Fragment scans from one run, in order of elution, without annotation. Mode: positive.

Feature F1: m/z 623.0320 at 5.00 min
(289.9300,6)|(290.9135,5)|(309.9397,4)|(329.9475,4)|(331.9427,12)|(333.9386,4)|(351.9503,9)|(353.9462,4)|(373.9561,4)|(393.9632,22)|(395.9588,5)|(413.9704,15)|(415.9657,13)|(455.9814,18)|(457.9775,6)|(475.9893,20)|(477.9850,33)|(478.9819,4)|(540.0038,94)|(541.0058,11)|(558.0145,32)|(559.0207,4)|(623.0320,100)

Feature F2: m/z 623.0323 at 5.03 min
(269.9228,4)|(287.9344,4)|(289.9290,7)|(291.9257,3)|(329.9481,3)|(331.9431,9)|(333.9396,4)|(351.9496,8)|(353.9455,4)|(391.9685,3)|(393.9629,19)|(413.9696,14)|(415.9655,12)|(455.9822,15)|(457.9763,5)|(475.9895,19)|(477.9856,33)|(540.0044,80)|(541.0063,10)|(558.0164,27)|(559.0169,3)|(623.0317,100)

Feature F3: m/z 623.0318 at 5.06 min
(269.9225,4)|(287.9338,4)|(289.9293,7)|(331.9431,11)|(351.9488,8)|(353.9464,4)|(373.9563,4)|(393.9634,18)|(395.9579,4)|(413.9703,13)|(415.9653,12)|(455.9825,18)|(457.9785,6)|(475.9901,21)|(477.9850,35)|(478.9848,5)|(540.0042,86)|(541.0063,9)|(558.0151,27)|(559.0181,4)|(623.0318,100)

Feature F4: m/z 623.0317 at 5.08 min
(125.9623,4)|(287.9330,4)|(289.9301,5)|(291.9253,4)|(331.9426,11)|(333.9384,4)|(351.9501,7)|(353.9446,4)|(373.9529,4)|(393.9630,21)|(395.9604,3)|(413.9712,12)|(415.9650,11)|(455.9813,18)|(457.9788,6)|(475.9897,18)|(477.9856,31)|(540.0038,88)|(541.0078,10)|(558.0150,28)|(623.0314,100)

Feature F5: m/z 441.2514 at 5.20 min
(141.0731,100)|(142.0761,6)|(145.0695,2)|(167.0565,2)|(211.0494,3)|(229.0597,20)|(241.1344,16)|(242.1381,2)|(285.1282,14)|(286.1342,3)|(341.1938,10)|(342.1921,2)|(363.2055,2)|(438.1897,2)

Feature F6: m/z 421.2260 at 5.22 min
(102.0209,8)|(102.0578,7)|(119.0875,19)|(128.0407,7)|(141.0586,4)|(145.0721,7)|(146.9558,41)|(147.9594,6)|(163.0850,5)|(203.0224,22)|(207.0779,33)|(208.0838,4)|(221.0365,39)|(222.0362,5)|(321.1309,59)|(322.1346,4)|(419.1750,11)|(421.2255,100)

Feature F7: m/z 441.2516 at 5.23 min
(94.0384,3)|(141.0726,100)|(142.0756,5)|(167.0540,4)|(229.0625,22)|(230.0688,3)|(241.1348,18)|(285.1297,14)|(286.1416,3)|(341.1993,6)|(342.2040,3)|(349.1662,3)|(385.1692,28)|(438.1940,3)

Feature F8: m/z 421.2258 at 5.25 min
(98.9505,3)|(114.0950,16)|(146.9550,42)|(203.0237,8)|(221.0369,31)|(321.1324,73)|(322.1356,8)|(361.2220,4)|(419.1759,5)|(421.2261,100)

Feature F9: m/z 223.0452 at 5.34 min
(163.0102,11)|(169.0138,14)|(190.9795,89)|(191.9777,14)|(207.0128,67)|(208.9908,100)

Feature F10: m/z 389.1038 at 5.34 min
(149.0196,8)|(150.9996,3)|(167.0312,11)|(168.0368,1)|(190.9795,2)|(207.0125,19)|(208.0150,4)|(208.9921,2)|(209.0106,2)|(223.0450,42)|(224.0454,6)|(225.0246,100)|(226.0252,20)|(227.0202,13)|(228.0074,2)|(243.0379,1)|(265.0068,2)|(266.9835,5)|(268.9645,1)|(281.0374,14)|(282.0359,4)|(283.0170,7)|(284.9974,3)|(297.0660,1)|(299.0482,33)|(300.0479,9)|(301.0454,7)

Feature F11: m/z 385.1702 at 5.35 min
(149.0179,12)|(150.9746,4)|(167.0302,14)|(169.0126,8)|(207.0130,33)|(223.0442,39)|(225.0240,100)|(226.0287,5)|(227.0013,8)|(281.0389,11)|(283.0179,7)|(284.9951,5)|(299.0497,38)|(349.2243,6)|(383.2014,8)|(385.1715,21)

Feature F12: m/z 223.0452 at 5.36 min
(91.0188,10)|(190.9799,57)|(194.9810,10)|(207.0117,83)|(208.0099,14)|(208.9911,100)|(209.9932,26)|(210.9891,10)

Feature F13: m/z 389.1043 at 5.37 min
(148.9971,1)|(149.0181,8)|(150.0199,1)|(151.0014,2)|(167.0314,8)|(169.0093,2)|(207.0113,18)|(208.0126,3)|(208.9933,3)|(223.0444,38)|(224.0476,8)|(225.0244,100)|(226.0243,22)|(227.0211,9)|(228.0022,1)|(228.0196,2)|(228.9974,2)|(265.0029,1)|(266.9830,3)|(281.0360,10)|(282.0371,4)|(283.0191,6)|(284.9962,4)|(299.0491,33)|(300.0481,9)|(301.0446,3)

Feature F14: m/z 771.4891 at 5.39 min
(385.1701,1)|(771.4916,100)

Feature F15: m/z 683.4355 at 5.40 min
(683.3568,1)|(683.4357,100)

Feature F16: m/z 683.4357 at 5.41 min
(185.0572,1)|(597.3367,1)|(683.4348,100)

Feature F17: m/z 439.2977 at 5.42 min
(119.0513,4)|(361.2261,25)|(362.2195,6)|(421.2859,30)|(422.2863,6)|(437.1881,18)|(439.2968,100)

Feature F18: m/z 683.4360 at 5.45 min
(453.3086,1)|(683.4357,100)

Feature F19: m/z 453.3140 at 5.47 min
(109.0688,2)|(275.1483,4)|(375.2369,4)|(393.2530,3)|(411.2628,12)|(412.2717,3)|(435.3012,20)|(436.3071,5)|(453.3125,100)

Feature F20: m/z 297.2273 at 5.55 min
(109.0704,5)|(254.2625,5)|(297.2257,100)

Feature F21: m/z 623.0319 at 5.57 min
(269.9224,5)|(287.9352,4)|(289.9296,6)|(290.9136,4)|(311.9365,4)|(331.9437,11)|(351.9498,7)|(353.9461,4)|(373.9561,4)|(391.9670,4)|(393.9629,23)|(413.9695,13)|(415.9659,12)|(455.9821,15)|(457.9774,4)|(475.9882,20)|(477.9853,34)|(540.0036,83)|(541.0063,10)|(558.0153,28)|(559.0212,4)|(623.0318,100)

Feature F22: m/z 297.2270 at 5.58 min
(297.2276,100)

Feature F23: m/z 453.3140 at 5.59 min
(233.0962,3)|(275.1494,5)|(375.2398,15)|(393.2539,5)|(411.2634,11)|(412.2742,4)|(433.3251,9)|(435.3026,19)|(436.3035,8)|(451.3385,29)|(453.3147,100)

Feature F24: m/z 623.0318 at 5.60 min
(125.9617,4)|(269.9224,5)|(287.9326,4)|(289.9297,6)|(290.9146,4)|(291.9247,4)|(329.9481,4)|(331.9430,12)|(333.9388,3)|(351.9503,7)|(353.9455,4)|(373.9553,4)|(393.9632,22)|(395.9624,3)|(413.9698,15)|(415.9661,12)|(455.9827,16)|(457.9777,6)|(475.9896,21)|(477.9849,35)|(478.9843,4)|(540.0042,88)|(541.0068,9)|(558.0151,29)|(559.0154,4)|(623.0317,100)

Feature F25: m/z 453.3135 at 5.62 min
(273.1695,7)|(336.2972,3)|(373.2637,3)|(375.2426,10)|(376.2426,3)|(393.2514,5)|(411.2638,5)|(433.3222,29)|(434.3270,9)|(435.3049,8)|(436.3036,4)|(451.3356,100)|(453.3136,45)

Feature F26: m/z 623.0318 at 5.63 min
(125.9622,4)|(269.9212,4)|(287.9336,4)|(289.9303,6)|(290.9165,4)|(331.9425,10)|(349.9547,4)|(351.9519,9)|(353.9451,5)|(393.9631,20)|(413.9697,13)|(415.9657,13)|(455.9826,16)|(457.9774,6)|(475.9900,21)|(477.9852,34)|(540.0035,85)|(541.0080,10)|(558.0151,28)|(559.0161,4)|(623.0314,100)

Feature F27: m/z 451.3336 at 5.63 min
(273.1635,5)|(319.2115,2)|(373.2631,3)|(375.2414,5)|(391.2738,2)|(411.2663,5)|(433.3235,26)|(434.3261,6)|(435.3016,8)|(436.3032,2)|(451.3338,100)

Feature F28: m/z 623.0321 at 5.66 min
(125.9616,4)|(269.9225,5)|(287.9338,4)|(289.9309,6)|(290.9143,4)|(291.9239,4)|(329.9478,5)|(331.9427,12)|(333.9382,4)|(351.9505,8)|(353.9462,5)|(373.9549,4)|(393.9638,21)|(413.9709,13)|(415.9653,13)|(455.9823,19)|(457.9789,7)|(475.9897,22)|(477.9852,34)|(478.9842,4)|(540.0045,93)|(541.0050,10)|(558.0150,31)|(623.0320,100)

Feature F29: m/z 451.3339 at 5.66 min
(273.1670,6)|(319.2114,2)|(373.2621,3)|(375.2427,3)|(411.2716,2)|(433.3214,29)|(434.3211,14)|(435.3095,4)|(451.3332,100)

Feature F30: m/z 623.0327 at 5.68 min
(269.9217,3)|(287.9353,4)|(289.9288,7)|(291.9261,4)|(331.9411,11)|(333.9383,4)|(351.9506,7)|(353.9469,4)|(373.9549,5)|(393.9628,18)|(395.9573,4)|(413.9708,13)|(415.9659,13)|(455.9822,18)|(457.9792,5)|(475.9886,17)|(477.9849,37)|(478.9837,3)|(540.0035,89)|(541.0054,9)|(558.0144,28)|(623.0319,100)

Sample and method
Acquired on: impact HD
Sample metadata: run type: standard; material: EKODE standard
Title: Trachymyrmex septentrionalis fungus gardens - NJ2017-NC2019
